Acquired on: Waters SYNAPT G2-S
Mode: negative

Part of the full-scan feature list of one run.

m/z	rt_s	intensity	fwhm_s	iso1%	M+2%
482.199	372	1.2e3	11	26	-
257.081	372	1.0e3	15	-	-
614.974	372	5.9e2	5	-	-
359.000	372	4.2e2	6	-	-
249.031	372	4.1e2	8	-	-
349.002	373	3.2e3	10	16	-
121.030	373	2.0e3	6	-	-
670.350	373	1.9e3	5	33	-
290.103	373	1.7e3	9	-	-
260.092	373	1.7e3	4	-	-
189.017	373	1.5e3	3	-	-
269.045	373	1.4e3	9	21	-
250.987	373	1.1e3	6	-	-
414.209	373	7.3e2	5	37	-
381.106	374	4.2e3	5	21	10
351.054	374	3.0e3	14	-	-
403.087	374	2.9e3	5	-	-
315.134	374	1.8e3	5	-	-
498.252	374	1.6e3	5	-	-
666.252	374	1.3e3	5	19	-
734.237	374	8.8e2	4	-	-
163.061	374	7.4e2	7	-	-
203.065	374	6.5e2	5	-	-
802.224	374	6.3e2	5	-	-
287.055	374	5.4e2	9	-	-
394.887	375	1.4e3	6	-	-
343.138	375	1.2e3	4	-	-
385.186	375	1.0e3	6	-	-
231.059	375	9.4e2	7	-	-
162.026	375	5.9e2	7	-	-
453.172	375	5.9e2	5	-	-
525.268	375	5.4e2	5	-	-
309.060	376	2.4e3	5	-	-
467.015	376	1.7e3	7	-	-
338.160	376	1.1e3	5	-	-
320.114	376	9.8e2	5	-	-
414.213	376	6.7e2	11	-	-
251.049	377	2.7e3	7	14	-
354.154	377	8.5e2	11	-	-
399.056	377	7.6e2	5	-	-
545.277	377	6.0e2	4	-	-
203.032	377	5.7e2	4	-	-
335.101	377	4.2e2	8	-	-
208.073	378	7.0e2	4	-	-
313.120	378	6.5e2	6	-	-
393.064	378	6.2e2	11	-	-
125.097	379	3.0e3	4	-	-
345.054	379	2.3e3	5	-	-
271.050	379	2.0e3	4	-	-
231.124	379	1.9e3	4	-	-
413.041	379	1.6e3	4	-	-
607.227	379	1.4e3	4	-	-
365.195	379	7.7e2	4	-	-
556.309	379	5.8e2	4	-	-
585.334	379	5.5e2	4	-	-
419.166	379	5.3e2	6	-	-
426.195	379	4.6e2	4	-	-
191.074	379	4.0e2	7	-	-
315.099	380	1.1e3	7	-	-
339.034	380	6.5e2	16	-	-
268.082	382	1.9e3	4	-	-
528.261	382	1.8e3	9	40	-
297.134	382	1.7e3	4	-	-
171.103	382	1.4e3	4	-	-
290.064	382	1.0e3	4	-	-
239.089	382	7.7e2	3	-	-
978.949	382	6.4e2	4	-	-
209.039	382	6.2e2	4	-	-
363.181	382	5.2e2	19	-	-
213.112	382	5.1e2	7	-	-
544.293	383	2.9e3	5	31	-
138.020	383	1.4e3	4	-	-
243.124	383	5.6e2	8	-	-
346.133	384	1.2e3	5	-	-
578.240	384	1.0e3	5	-	-
149.061	384	5.7e2	5	-	-
219.059	385	1.0e3	5	-	-
361.150	386	1.9e3	6	-	-
514.879	386	1.1e3	5	-	-
916.187	386	6.5e2	10	-	-
568.201	386	6.1e2	8	-	-
353.034	386	5.4e2	8	-	-
897.416	386	5.3e2	5	63	-
1110.507	386	5.2e2	8	-	-
552.239	386	4.3e2	8	-	-
574.239	387	2.9e3	13	32	7
854.217	387	2.9e3	12	43	-
531.280	387	2.5e3	6	-	-
780.213	387	2.3e3	7	39	17
599.263	387	1.6e3	11	31	-
640.228	387	1.6e3	8	-	-
371.229	387	1.3e3	5	-	-
713.230	387	1.3e3	11	38	-
666.224	387	1.2e3	10	-	-
802.199	387	1.0e3	5	-	-
708.214	387	1.0e3	8	41	-
515.038	387	9.4e2	5	-	-
646.236	387	8.9e2	6	-	-
515.128	387	8.4e2	11	-	-
574.267	387	7.9e2	9	55	-
514.847	387	7.0e2	5	-	-
350.105	387	6.9e2	6	-	-
560.273	387	5.5e2	3	-	-
613.201	387	5.5e2	10	-	-
598.237	388	4.0e3	11	26	8
536.264	388	3.2e3	10	31	-
848.201	388	1.4e3	13	39	19
734.211	388	1.4e3	8	35	-
922.204	388	1.1e3	12	51	-
776.201	388	8.2e2	10	-	-
990.191	388	5.9e2	10	-	-
356.153	388	5.8e2	4	-	-
750.180	388	4.4e2	13	-	-
484.273	389	3.0e3	5	-	-
226.109	389	2.1e3	4	-	-
654.199	389	1.2e3	11	43	43
578.239	389	7.9e2	7	-	-
1135.510	389	6.3e2	9	42	-
764.381	389	5.5e2	4	-	-
516.188	390	3.9e3	4	-	-
515.693	390	3.4e3	4	-	-
514.822	390	3.2e3	9	-	-
514.896	390	3.0e3	7	-	-
614.207	390	2.5e3	9	53	31
514.616	390	2.5e3	6	-	-
708.374	390	2.5e3	4	48	-
171.103	390	2.5e3	5	-	-
1047.517	390	9.3e2	4	-	-
1083.492	390	5.6e2	6	-	-
1177.498	390	4.9e2	11	68	-
634.243	390	4.2e2	7	-	-
515.109	391	4.4e3	5	-	-
1067.527	391	3.1e3	9	63	33
626.296	391	3.0e3	11	34	-
1113.521	391	2.2e3	5	69	46
516.458	391	1.5e3	5	-	-
1181.509	391	1.1e3	5	70	-
516.367	391	1.1e3	5	-	-
1109.509	391	6.8e2	8	-	-
712.226	392	3.7e3	11	-	-
516.444	392	3.4e3	4	-	-
573.245	392	2.3e3	11	-	-
516.487	392	2.0e3	6	-	-
515.980	392	1.8e3	6	-	-
517.012	392	1.8e3	5	-	-
500.267	392	1.3e3	5	-	-
682.193	392	1.0e3	8	30	-
636.183	392	5.0e2	7	-	-
356.219	394	2.3e3	4	-	-
526.244	394	8.3e2	6	-	-
781.219	394	6.9e2	7	-	-
1050.538	395	3.0e3	8	-	-
209.039	395	1.3e3	5	-	-
365.232	395	7.1e2	5	-	-
150.002	396	3.3e3	5	-	-
530.277	396	2.2e3	7	-	-
1116.523	396	9.6e2	13	-	-
1185.511	396	8.5e2	6	68	-
224.939	396	6.3e2	21	-	-
1118.520	396	6.0e2	11	-	-
236.097	396	4.8e2	6	-	-
864.461	396	4.6e2	6	-	-
602.235	396	4.5e2	12	-	-
513.393	396	4.2e2	7	-	-
542.278	397	4.2e3	5	-	-
134.061	397	3.1e3	5	-	-
596.221	397	2.2e3	9	29	17
664.206	397	1.4e3	6	47	-
486.164	397	1.4e3	5	-	-
1117.520	397	1.3e3	8	36	-
534.249	397	1.2e3	11	48	-
274.068	397	1.2e3	6	-	-
638.212	397	1.1e3	9	-	-
713.306	397	1.0e3	5	-	-
550.214	397	1.0e3	6	-	-
1025.538	397	8.5e2	5	-	-
988.172	397	5.9e2	9	-	-
921.191	397	5.2e2	9	-	-
279.617	397	4.3e2	6	-	-
513.382	397	4.2e2	13	-	-
663.336	398	1.3e3	3	-	-
265.106	398	5.9e2	6	-	-
774.188	398	5.6e2	10	-	-
545.276	398	4.1e2	12	-	-
490.226	399	7.9e2	5	26	-
368.171	399	6.8e2	4	-	-
574.266	399	5.1e2	10	-	-
512.237	399	4.9e2	7	-	-
1033.542	400	1.8e3	3	54	-
634.260	400	7.3e2	5	-	-
513.215	400	6.3e2	10	-	-
665.349	400	4.7e2	23	-	-
1115.507	401	3.3e3	4	55	-
642.224	401	2.8e3	6	32	14
852.201	401	2.6e3	10	-	-
717.231	401	2.5e3	11	-	-
1183.494	401	1.9e3	4	58	-
624.280	401	1.5e3	10	29	-
513.303	401	1.5e3	8	-	-
315.098	401	1.3e3	5	-	-
